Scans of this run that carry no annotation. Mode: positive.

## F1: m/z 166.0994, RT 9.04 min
83.0607 = 2
84.0405 = 4
85.0420 = 2
98.9848 = 3
108.0663 = 1
123.0916 = 3
124.0858 = 57
125.0689 = 8
148.0840 = 5
166.0963 = 100

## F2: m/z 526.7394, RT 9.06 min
93.0536 = 10
146.0508 = 8
188.9126 = 13
190.8993 = 100
191.8998 = 9
208.9140 = 19
438.0060 = 10
487.1819 = 11
523.6017 = 18
524.5488 = 8

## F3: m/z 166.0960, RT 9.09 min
83.0572 = 4
84.0397 = 4
109.0997 = 2
110.0814 = 3
124.0870 = 71
125.0802 = 3
148.0842 = 2
149.0877 = 4
150.0636 = 2
166.0965 = 100

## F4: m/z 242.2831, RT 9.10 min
86.1040 = 4
88.0730 = 4
142.1533 = 4
149.0739 = 7
161.1277 = 4
164.1507 = 5
198.0614 = 4
224.0384 = 6
226.1722 = 4
242.2805 = 100

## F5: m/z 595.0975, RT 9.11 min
117.0888 = 48
168.0394 = 14
215.1452 = 12
262.2027 = 12
310.3128 = 100
327.3401 = 15
384.7387 = 15
407.3310 = 11
593.3961 = 12
593.5928 = 34

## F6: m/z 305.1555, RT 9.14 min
91.0551 = 74
99.0405 = 100
104.0422 = 71
136.1102 = 71
238.0924 = 69
246.1152 = 66
247.2424 = 63
262.8283 = 91
285.8170 = 66
303.1396 = 74

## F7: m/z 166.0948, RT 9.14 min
83.0598 = 3
84.0459 = 4
107.0626 = 2
121.0746 = 3
124.0854 = 100
125.0853 = 7
126.0849 = 2
148.0858 = 6
166.0963 = 90

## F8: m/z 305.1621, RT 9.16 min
91.0525 = 75
121.0882 = 53
175.0845 = 47
191.0719 = 55
199.1140 = 66
212.2343 = 47
212.2531 = 83
279.1642 = 51
303.1374 = 100
303.1803 = 51

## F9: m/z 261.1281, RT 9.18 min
136.0885 = 5
218.1090 = 5
245.1510 = 5
259.1281 = 8
261.1310 = 100

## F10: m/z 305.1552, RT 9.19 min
113.0556 = 6
193.0848 = 4
212.2321 = 16
219.9006 = 7
266.1668 = 4
287.1785 = 5
303.0593 = 4
303.1421 = 10
303.1870 = 5
305.1563 = 100

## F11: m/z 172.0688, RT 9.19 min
111.0518 = 5
114.0541 = 4
130.0355 = 10
130.0603 = 100
172.0680 = 45

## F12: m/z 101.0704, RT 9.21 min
100.0741 = 10
100.1081 = 3
101.0695 = 100
101.1474 = 2

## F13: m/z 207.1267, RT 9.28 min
83.0579 = 5
148.0858 = 33
149.0708 = 7
150.0626 = 15
162.0979 = 7
164.1212 = 6
165.1124 = 100
166.0947 = 19
167.0796 = 8
168.0707 = 7

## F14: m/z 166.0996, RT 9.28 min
77.0388 = 3
83.0591 = 2
84.0419 = 3
106.9565 = 2
124.0851 = 76
125.0700 = 2
148.0845 = 8
149.1319 = 2
150.0641 = 2
166.0967 = 100

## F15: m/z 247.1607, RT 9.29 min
80.9472 = 9
83.0564 = 11
124.0862 = 100
125.0887 = 16
144.0821 = 6
165.1131 = 16
166.1147 = 5
189.1130 = 4
229.1432 = 5
247.1632 = 11

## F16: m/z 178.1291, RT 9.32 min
119.0459 = 100
134.0693 = 33
135.0885 = 36
137.1091 = 40

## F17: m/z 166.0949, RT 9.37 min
83.0567 = 3
124.0854 = 83
125.0745 = 6
126.1212 = 2
148.0873 = 7
149.0772 = 2
166.0958 = 100

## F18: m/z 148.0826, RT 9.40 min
107.0611 = 24
123.9640 = 100
130.0249 = 48
133.9598 = 48

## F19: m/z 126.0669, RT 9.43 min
124.0891 = 3
126.0644 = 100

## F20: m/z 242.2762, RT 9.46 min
200.0975 = 100
225.0792 = 84

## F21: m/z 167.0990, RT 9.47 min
84.0431 = 8
85.0554 = 4
109.0752 = 4
124.0854 = 100
125.0847 = 24
126.0771 = 5
148.0893 = 7
150.0579 = 6
165.1129 = 4
167.0987 = 14

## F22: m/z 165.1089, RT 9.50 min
83.0583 = 15
107.0619 = 3
122.0999 = 5
123.0767 = 4
123.0894 = 5
124.0859 = 100
125.0728 = 10
138.1036 = 3
148.0845 = 10
165.1113 = 58

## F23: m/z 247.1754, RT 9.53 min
80.9475 = 17
124.0853 = 100
125.0876 = 11
148.0866 = 7
165.1101 = 5
178.0998 = 5
178.1373 = 6
180.0008 = 3
226.1497 = 5
231.0844 = 3

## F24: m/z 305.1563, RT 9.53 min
91.0524 = 9
168.0347 = 7
169.0331 = 5
178.8938 = 5
235.1786 = 7
259.0093 = 5
293.0031 = 6
303.1053 = 6
303.1384 = 19
305.1571 = 100

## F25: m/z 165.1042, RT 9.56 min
80.9472 = 2
83.0587 = 7
84.0429 = 10
124.0857 = 100
125.0705 = 2
139.1190 = 2
144.8891 = 4
148.0870 = 14
163.0996 = 3

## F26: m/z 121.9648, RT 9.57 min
83.0632 = 100
95.0573 = 39
105.0445 = 37
121.9685 = 73

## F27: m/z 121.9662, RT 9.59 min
121.0769 = 23
121.9622 = 43
122.0185 = 23
122.0703 = 80
122.0971 = 100

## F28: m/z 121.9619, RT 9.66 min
105.0686 = 27
121.9653 = 100

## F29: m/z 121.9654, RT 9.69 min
83.0572 = 29
105.0703 = 21
121.9668 = 100

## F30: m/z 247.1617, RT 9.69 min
80.9450 = 4
109.1036 = 4
124.0852 = 100
125.0972 = 6
148.0857 = 16
168.0753 = 5
189.1115 = 9
202.0348 = 4
236.9052 = 4
247.1619 = 15

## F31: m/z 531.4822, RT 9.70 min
108.9847 = 6
133.0843 = 6
152.1310 = 8
190.8994 = 20
192.8993 = 7
226.9527 = 28
272.9634 = 9
306.9870 = 6
529.3743 = 19
531.4870 = 100

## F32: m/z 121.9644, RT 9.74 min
83.0581 = 26
95.0556 = 30
121.9628 = 100

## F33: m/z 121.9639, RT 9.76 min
81.0417 = 21
83.0564 = 21
121.9623 = 100

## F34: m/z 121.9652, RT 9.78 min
121.0734 = 13
121.9664 = 97
122.0605 = 17
122.0978 = 100

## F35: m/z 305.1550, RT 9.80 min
91.0546 = 8
108.9911 = 3
136.0822 = 3
155.9635 = 3
163.1395 = 3
171.9981 = 3
176.0709 = 4
190.0195 = 10
212.2368 = 10
305.1568 = 100

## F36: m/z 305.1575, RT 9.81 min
151.0126 = 7
168.0255 = 6
169.0390 = 8
190.0205 = 8
212.2305 = 20
215.0034 = 6
223.0784 = 5
237.0971 = 6
303.1307 = 9
305.1572 = 100

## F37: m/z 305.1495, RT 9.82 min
104.0068 = 70
138.9077 = 55
164.1092 = 64
168.0445 = 51
170.0279 = 51
178.0571 = 74
190.0175 = 81
212.2359 = 100
258.0072 = 51
279.0867 = 51

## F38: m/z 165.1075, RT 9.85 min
83.0591 = 7
84.0438 = 2
123.0903 = 3
124.0856 = 100
125.0776 = 7
147.0909 = 2
148.0851 = 12

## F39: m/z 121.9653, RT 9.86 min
119.0067 = 19
121.9665 = 100

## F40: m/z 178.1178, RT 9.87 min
92.0547 = 5
97.0646 = 4
110.0600 = 5
119.0503 = 28
120.0513 = 5
121.0644 = 5
136.0890 = 5
145.0866 = 5
149.9884 = 3
178.1214 = 100

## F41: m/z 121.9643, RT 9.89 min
83.0618 = 8
121.9651 = 100

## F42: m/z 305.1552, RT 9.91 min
90.9742 = 4
91.0539 = 4
151.0081 = 4
168.0329 = 7
170.0294 = 14
189.1260 = 4
212.2385 = 7
258.0022 = 5
280.8808 = 6
305.1548 = 100

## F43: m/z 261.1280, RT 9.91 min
90.9757 = 5
126.0258 = 3
134.1047 = 4
150.0648 = 4
164.1034 = 3
201.0834 = 3
219.1253 = 2
261.1297 = 100

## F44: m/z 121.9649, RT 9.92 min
93.0691 = 5
121.9649 = 100

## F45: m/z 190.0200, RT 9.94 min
87.9758 = 38
103.1108 = 8
104.0065 = 100
104.0410 = 7
105.0024 = 15
130.0261 = 6
147.0122 = 25
148.0808 = 9
149.0657 = 6
190.0166 = 10

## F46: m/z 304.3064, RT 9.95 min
80.9485 = 48
85.1025 = 52
168.0433 = 47
170.0512 = 52
190.0175 = 98
191.0224 = 47
212.2360 = 100
233.1746 = 53
242.1316 = 56
302.3037 = 67

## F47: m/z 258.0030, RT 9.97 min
87.9774 = 30
90.9749 = 100
104.0068 = 8
155.9679 = 12
190.0180 = 14
190.9072 = 21
229.1129 = 9
239.2624 = 9
240.2672 = 8
256.1478 = 9

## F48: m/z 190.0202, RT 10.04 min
87.9766 = 35
104.0074 = 100
104.0447 = 15
122.0136 = 5
147.0120 = 11
148.1097 = 6
172.0849 = 16

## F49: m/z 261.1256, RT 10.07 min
87.9746 = 54
90.9752 = 100
110.0190 = 46
125.0292 = 38
126.0244 = 48
163.1259 = 38
178.0851 = 29
234.0691 = 33
245.0829 = 30

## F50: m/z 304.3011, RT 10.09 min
90.9766 = 44
91.0542 = 100
104.0081 = 36
155.9685 = 58
168.0311 = 50
190.0191 = 44
205.2190 = 52
212.2354 = 76
258.0104 = 58
302.2980 = 86

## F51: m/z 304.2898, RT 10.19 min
90.9744 = 41
107.0494 = 35
132.9850 = 50
170.0305 = 44
190.0160 = 69
212.2368 = 100
215.0023 = 50
236.9828 = 71
244.2102 = 54
258.0074 = 38

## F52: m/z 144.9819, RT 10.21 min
85.0404 = 2
104.0474 = 2
121.9641 = 100
131.9615 = 27
144.9810 = 24

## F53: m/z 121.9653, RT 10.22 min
83.0578 = 8
119.0613 = 5
121.9644 = 100

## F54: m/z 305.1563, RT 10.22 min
80.9449 = 11
87.9773 = 8
104.0090 = 11
151.0107 = 14
168.0347 = 8
170.0278 = 17
190.0160 = 15
212.2364 = 13
258.0070 = 10
305.1539 = 100

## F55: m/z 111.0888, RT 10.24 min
110.0705 = 47
111.0895 = 100

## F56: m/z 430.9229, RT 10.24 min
90.9770 = 15
158.9633 = 17
226.9486 = 100
258.0073 = 9
293.0600 = 12
415.2493 = 9
428.3122 = 11
428.3594 = 9
429.2758 = 26
429.3124 = 12

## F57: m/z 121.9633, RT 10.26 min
83.0610 = 9
121.9647 = 100

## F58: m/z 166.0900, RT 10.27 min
83.0604 = 6
84.0425 = 5
99.8834 = 4
109.0633 = 4
123.0907 = 4
124.0853 = 100
125.0792 = 17
126.0710 = 4
134.0625 = 5
148.0881 = 10

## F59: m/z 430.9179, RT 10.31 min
90.9753 = 15
152.0042 = 11
158.9562 = 19
168.0401 = 12
226.9503 = 100
294.9474 = 17
382.0812 = 10
428.3082 = 26
429.2824 = 31
429.3308 = 11

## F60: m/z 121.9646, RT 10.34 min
82.0633 = 9
103.9545 = 8
108.0668 = 6
121.9667 = 100

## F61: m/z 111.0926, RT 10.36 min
99.5119 = 5
111.0906 = 100

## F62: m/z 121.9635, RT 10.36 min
82.0650 = 6
121.9643 = 100

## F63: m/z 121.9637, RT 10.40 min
92.9336 = 8
121.9659 = 100

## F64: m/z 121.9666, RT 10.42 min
98.9477 = 4
107.0696 = 5
121.9657 = 100

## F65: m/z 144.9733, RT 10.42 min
121.9644 = 100
123.9628 = 4
131.9606 = 26

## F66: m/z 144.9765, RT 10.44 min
121.9650 = 100
131.9604 = 12
144.9804 = 25

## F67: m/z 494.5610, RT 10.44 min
87.9774 = 6
90.9771 = 8
158.9654 = 15
224.0309 = 8
233.0104 = 7
261.8314 = 7
279.0070 = 8
289.0960 = 6
434.2161 = 9
494.5674 = 100

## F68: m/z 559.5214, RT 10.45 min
170.0329 = 5
216.9192 = 11
226.9487 = 6
319.9889 = 4
354.9013 = 6
358.9677 = 4
375.2110 = 4
556.5419 = 6
557.3954 = 6
559.5156 = 100

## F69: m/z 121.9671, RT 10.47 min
106.0666 = 7
121.9643 = 100

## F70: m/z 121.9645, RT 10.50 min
121.9659 = 100
122.0709 = 77
122.0993 = 29

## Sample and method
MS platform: maXis
Study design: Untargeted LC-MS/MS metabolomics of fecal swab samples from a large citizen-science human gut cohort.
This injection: run type: blank
Dataset: AmericanGut3K dataset
MassIVE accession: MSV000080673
